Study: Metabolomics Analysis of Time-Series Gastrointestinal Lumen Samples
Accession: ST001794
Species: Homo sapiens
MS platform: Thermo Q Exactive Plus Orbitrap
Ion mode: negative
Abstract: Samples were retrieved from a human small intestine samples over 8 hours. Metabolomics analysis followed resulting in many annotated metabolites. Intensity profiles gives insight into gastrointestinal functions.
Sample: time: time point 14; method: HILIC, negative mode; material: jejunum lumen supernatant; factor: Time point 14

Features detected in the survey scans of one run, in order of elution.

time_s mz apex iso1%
719 128.8765 1.3e5 -
720 89.0229 2.4e5 -
721 102.9553 8.3e4 -
721 128.8765 1.2e5 -
722 75.0072 8.1e4 -
722 126.8795 2.1e5 -
724 89.0230 1.8e5 -
724 136.9083 1.0e5 -
724 75.0072 7.6e4 -
724 128.8765 1.4e5 -
726 126.8795 1.9e5 4
726 146.9371 5.4e5 -
727 126.8795 2.0e5 -
727 128.8765 1.2e5 -
728 89.0229 2.2e5 -
728 102.9553 1.0e5 -
728 146.9371 5.3e5 -
729 96.9681 1.1e5 -
729 75.0072 8.1e4 -
729 126.8795 1.8e5 -
730 126.8795 1.8e5 -
730 164.8347 3.6e5 -
730 128.8765 1.2e5 -
731 89.0229 2.5e5 -
731 102.9553 1.2e5 -
732 89.0229 2.2e5 -
732 61.9868 7.5e4 -
732 126.8795 1.8e5 -
733 102.9473 1.8e5 -
733 75.0072 7.9e4 -
734 89.0229 2.0e5 -
734 128.8765 1.2e5 -
735 132.8663 4.6e5 -
735 61.9868 8.4e4 -
735 89.0229 2.3e5 -
735 128.8765 1.2e5 -
735 146.9371 4.8e5 -
736 102.9553 1.4e5 -
736 102.9472 1.7e5 -
736 75.0072 7.6e4 -
737 89.0229 2.2e5 -
737 61.9868 8.1e4 -
737 146.9371 4.8e5 -
737 132.8663 4.4e5 -
737 126.8795 1.7e5 -
737 102.9553 1.4e5 -
738 89.0229 2.2e5 -
738 126.8795 1.8e5 -
738 146.9371 4.8e5 -
738 164.8347 4.0e5 -
738 96.9681 1.0e5 -
738 75.0072 8.3e4 -
739 89.0229 2.4e5 -
739 126.8795 1.8e5 -
739 102.9553 1.5e5 -
739 61.9868 8.3e4 -
740 96.9681 9.7e4 -
741 126.8795 1.7e5 -
741 61.9868 7.5e4 -
742 75.0072 7.7e4 -
742 102.9553 1.7e5 -
742 126.8795 1.6e5 -
742 132.8663 4.2e5 -
743 102.9474 1.4e5 -
744 75.0072 7.7e4 -
744 128.8765 1.0e5 -
746 89.0229 2.5e5 -
746 75.0072 7.5e4 -
746 102.9553 1.7e5 -
747 102.9472 1.5e5 -
747 126.8795 1.6e5 -
747 128.8765 9.5e4 -
748 146.9371 4.3e5 -
748 89.0229 2.2e5 -
749 61.9868 9.3e4 -
749 94.9235 7.4e4 -
750 126.8795 1.5e5 -
750 89.0229 2.2e5 5
751 161.0441 1.5e5 -
751 164.8347 4.4e5 -
751 146.9371 4.1e5 -
751 92.9265 1.2e5 -
751 158.8453 9.5e4 -
751 132.8663 3.8e5 -
751 102.9553 2.1e5 -
751 180.8983 1.9e5 -
751 126.8795 1.5e5 -
751 102.9472 1.4e5 3
751 164.9258 1.1e5 -
751 96.9681 1.0e5 -
751 258.9151 9.7e4 -
751 128.8765 9.5e4 -
751 89.0230 1.6e5 -
751 75.0072 7.9e4 -
752 126.8794 1.3e5 -
753 94.9235 8.2e4 -
754 132.8663 3.5e5 -
754 220.8522 8.6e4 -
754 102.9553 2.2e5 -
754 126.8795 1.4e5 -
755 132.8663 3.7e5 -
755 94.9235 9.4e4 -
755 92.9265 1.3e5 -
756 132.8663 3.5e5 -
756 102.9553 2.3e5 -
756 102.9472 1.4e5 -
756 161.0441 1.6e5 -
756 75.0072 7.9e4 -
756 104.9523 7.5e4 -
757 146.9371 3.7e5 -
757 240.9100 9.6e4 -
757 65.0130 8.0e4 -
757 126.8795 1.4e5 -
757 89.0230 2.1e5 -
758 132.8663 3.7e5 -
758 104.9523 8.0e4 -
758 75.0072 7.7e4 -
759 146.9371 3.5e5 -
760 128.8765 8.4e4 -
760 104.9523 7.9e4 -
760 102.9472 1.1e5 -
760 75.0072 7.5e4 -
760 126.8795 1.3e5 -
760 128.8765 8.3e4 -
761 146.9371 3.4e5 -
761 102.9473 1.3e5 -
761 92.9265 1.5e5 -
762 65.0130 7.8e4 -
762 75.0072 7.6e4 -
763 104.9523 8.7e4 -
763 75.0072 7.6e4 -
763 132.8663 3.4e5 -
764 146.9371 3.3e5 -
764 92.9265 1.7e5 -
764 132.8663 3.6e5 -
764 126.8795 1.2e5 -
764 102.9473 1.1e5 -
765 146.9371 3.2e5 -
766 75.0072 8.0e4 -
766 116.9270 9.0e4 -
767 65.0130 8.1e4 -
767 104.9523 9.9e4 -
767 164.8347 4.5e5 -
767 132.8663 3.6e5 -
767 65.0130 7.8e4 -
768 116.9270 1.0e5 -
768 146.9371 3.1e5 -
768 89.0230 2.1e5 -
769 75.0072 7.8e4 -
769 65.0130 8.5e4 -
770 102.9473 1.1e5 -
770 126.8795 1.2e5 -
770 92.9265 2.2e5 -
771 132.8663 3.5e5 -
772 75.0072 7.7e4 -
772 164.8347 4.3e5 -
772 146.9371 2.7e5 -
773 65.0130 9.6e4 -
773 92.9265 2.3e5 -
773 126.8795 1.1e5 -
775 146.9371 2.6e5 -
775 249.0139 8.1e4 -
775 102.9553 3.1e5 1
776 94.9235 1.6e5 -
776 102.9472 9.6e4 -
776 75.0072 7.7e4 -
777 132.8663 3.3e5 -
777 146.9371 2.7e5 -
777 94.9235 1.6e5 -
777 102.9553 3.2e5 -
777 61.9868 1.3e5 -
778 94.9235 1.6e5 -
778 75.0072 7.4e4 -
778 132.8664 2.9e5 -
779 94.9235 1.7e5 -
780 146.9371 2.6e5 -
780 161.0441 1.6e5 -
782 94.9237 1.7e5 -
782 146.9371 2.3e5 -
782 92.9265 2.5e5 -
782 89.0230 2.1e5 -
783 164.8347 3.4e5 -
783 146.9371 2.2e5 -
783 75.0072 8.6e4 -
784 132.8663 3.2e5 -
784 92.9265 2.6e5 -
784 94.9235 1.8e5 -
785 92.9265 2.7e5 -
785 146.9371 2.2e5 -
785 75.0072 7.6e4 -
785 132.8663 3.2e5 -
786 94.9235 1.8e5 -
787 126.8798 7.7e4 -
787 92.9265 2.9e5 -
788 116.9270 2.0e5 -
788 164.8347 3.6e5 -
788 102.9553 3.5e5 -
788 94.9235 1.9e5 -
789 89.0229 2.6e5 -
789 119.9455 7.6e4 -
789 116.9270 2.1e5 -
790 146.9371 2.0e5 3
791 248.9596 1.1e5 -
791 94.9235 1.9e5 -
791 96.9681 8.7e4 -
791 92.9265 3.0e5 -
792 116.9270 2.4e5 -
792 164.8347 3.2e5 -
792 89.0230 2.0e5 -
793 94.9235 2.2e5 -
793 132.8664 2.9e5 -
794 94.9235 2.3e5 -
795 116.9270 2.8e5 -
797 96.9681 8.0e4 -
798 92.9265 3.5e5 -
798 116.9270 2.9e5 -
798 94.9235 2.5e5 -
798 161.0441 1.4e5 -
798 132.8663 2.8e5 -
798 94.9235 2.5e5 -
799 92.9265 3.7e5 -
799 138.0182 8.0e4 -
799 132.8663 2.9e5 -
799 116.9270 3.2e5 -
799 119.9454 8.9e4 -
800 89.0230 1.9e5 -
800 94.9235 2.5e5 -
802 94.9235 2.3e5 -
802 119.9455 9.4e4 -
802 138.0182 8.2e4 -
802 75.0072 7.4e4 -
803 94.9235 2.6e5 -
803 100.9321 1.0e5 -
803 138.0182 8.0e4 -
803 96.9681 7.8e4 -
804 89.0230 1.9e5 -
804 61.9868 1.7e5 -
805 100.9321 1.1e5 -
805 89.0230 1.9e5 -
805 94.9235 2.8e5 -
805 92.9265 4.1e5 -
805 75.0072 7.6e4 -
806 94.9235 2.7e5 -
806 132.8664 2.6e5 -
806 115.9192 8.1e4 -
806 116.9270 4.0e5 -
807 132.8664 2.6e5 -
808 94.9235 2.7e5 -
808 100.9321 1.2e5 -
808 132.8663 2.7e5 -
808 104.9523 1.3e5 -
808 116.9270 4.0e5 -
808 115.9192 9.4e4 -
808 75.0072 7.5e4 -
809 132.8663 2.6e5 -
809 89.0230 1.8e5 -
809 102.9553 3.8e5 2
810 92.9265 4.3e5 -
810 100.9321 1.5e5 -
811 94.9235 3.0e5 -
811 116.9270 4.7e5 -
811 132.8663 2.6e5 -
811 115.9192 9.9e4 -
811 89.0229 2.5e5 -
811 138.0182 9.5e4 -
812 100.9321 1.4e5 -
812 92.9265 4.1e5 -
812 116.9270 4.7e5 -
813 132.8663 2.4e5 -
813 92.9265 4.2e5 -
813 94.9235 2.8e5 -
814 92.9265 4.8e5 -
814 94.9235 3.2e5 -
814 75.0072 8.0e4 -
815 116.9270 5.1e5 -
815 94.9235 3.2e5 -
815 119.9455 1.1e5 -
815 162.8377 5.5e5 -
815 132.8663 2.2e5 -
816 102.9554 3.5e5 -
816 100.9321 1.9e5 -
816 94.9235 3.0e5 -
816 132.8664 2.3e5 -
817 65.0130 1.4e5 -
817 138.0182 9.1e4 -
818 138.0182 9.8e4 -
818 115.9192 1.4e5 -
819 162.8377 4.5e5 -
819 115.9192 1.6e5 -
819 89.0229 2.4e5 -
820 75.0072 7.4e4 -
820 132.8664 2.2e5 -
820 94.9235 3.2e5 -
821 162.8377 4.3e5 -
821 116.9270 6.0e5 -
822 65.0131 1.5e5 -
822 104.9523 1.3e5 -
822 94.9235 3.2e5 -
822 89.0229 2.2e5 -
822 115.9192 1.9e5 -
823 132.8664 2.1e5 -
823 92.9265 5.0e5 -
823 89.0229 2.7e5 -
824 75.0072 7.8e4 -
824 115.9192 2.1e5 -
825 162.8377 3.8e5 -
826 75.0072 7.6e4 -
826 132.8664 2.1e5 -
826 89.0230 1.9e5 -
826 65.0130 1.4e5 -
827 162.8377 3.4e5 -
827 61.9868 2.3e5 -
828 94.9235 3.5e5 -
828 140.9845 7.5e4 -
829 115.9192 2.4e5 -
829 94.9235 3.8e5 -
829 162.8377 3.4e5 -
829 89.0229 2.5e5 -
830 92.9265 5.4e5 -
830 132.8666 1.8e5 -
830 94.9235 3.8e5 -
831 92.9265 5.4e5 -
833 132.8666 1.8e5 -
834 92.9265 5.5e5 -
834 94.9235 3.9e5 -
834 89.0230 2.2e5 -
834 257.8184 2.0e5 -
834 255.8214 1.9e5 -
834 94.9235 3.8e5 -
834 61.9868 2.6e5 -
834 89.0229 2.6e5 -
834 116.0239 7.6e4 -
835 92.9265 5.8e5 -
836 65.0131 1.9e5 -
836 197.8068 1.3e5 -
836 195.8097 9.5e4 -
836 92.9265 5.9e5 -
836 94.9235 4.0e5 -
836 162.8377 2.5e5 -
836 132.8664 2.0e5 -
837 65.0131 1.6e5 -
837 89.0229 2.4e5 -
838 89.0229 2.1e5 -
839 140.9846 8.4e4 -
839 61.9868 2.6e5 -
840 132.8665 1.8e5 -
840 94.9235 3.8e5 -
841 89.0229 2.6e5 -
841 140.9846 8.4e4 -
841 92.9265 6.0e5 -
841 94.9235 4.2e5 -
841 134.8936 8.8e4 -
843 94.9235 4.0e5 -
843 132.8663 1.8e5 -
844 102.9553 3.0e5 -
845 144.9220 1.9e5 -
845 140.9846 8.7e4 -
845 89.0230 2.2e5 -
846 132.8666 1.7e5 -
846 94.9235 4.1e5 -
846 119.9455 1.5e5 -
847 140.9845 8.1e4 -
847 75.0072 7.6e4 -
847 65.0131 1.3e5 -
848 94.9235 4.2e5 -
848 89.0229 2.4e5 -
849 140.9845 9.3e4 -
850 132.8664 1.8e5 -
850 104.9523 1.0e5 -
852 65.0130 2.2e5 4
852 132.8663 1.6e5 -
852 138.0182 1.2e5 -
852 116.0239 7.4e4 -
853 89.0229 2.8e5 -
853 134.8931 1.4e5 -
853 94.9235 4.4e5 -
853 75.0072 7.9e4 -
854 61.9868 3.2e5 -
854 140.9846 9.7e4 -
854 144.9220 2.5e5 -
855 132.8663 1.6e5 -
855 65.0130 2.4e5 -
855 82.9526 7.4e4 -
856 94.9235 4.3e5 -
856 89.0229 2.6e5 -
856 75.0072 8.2e4 -
857 65.0130 1.7e5 -
858 96.9586 8.4e4 -
858 101.9322 1.1e5 -
858 96.9206 8.0e4 -
858 94.9235 4.4e5 -
859 61.9868 3.5e5 -
859 132.8663 1.5e5 -
859 75.0072 7.9e4 -
859 61.9868 3.5e5 -
859 104.9523 7.9e4 -
859 101.9322 1.2e5 -
860 101.9322 1.3e5 -
861 134.8931 1.7e5 -
861 132.8663 1.5e5 -
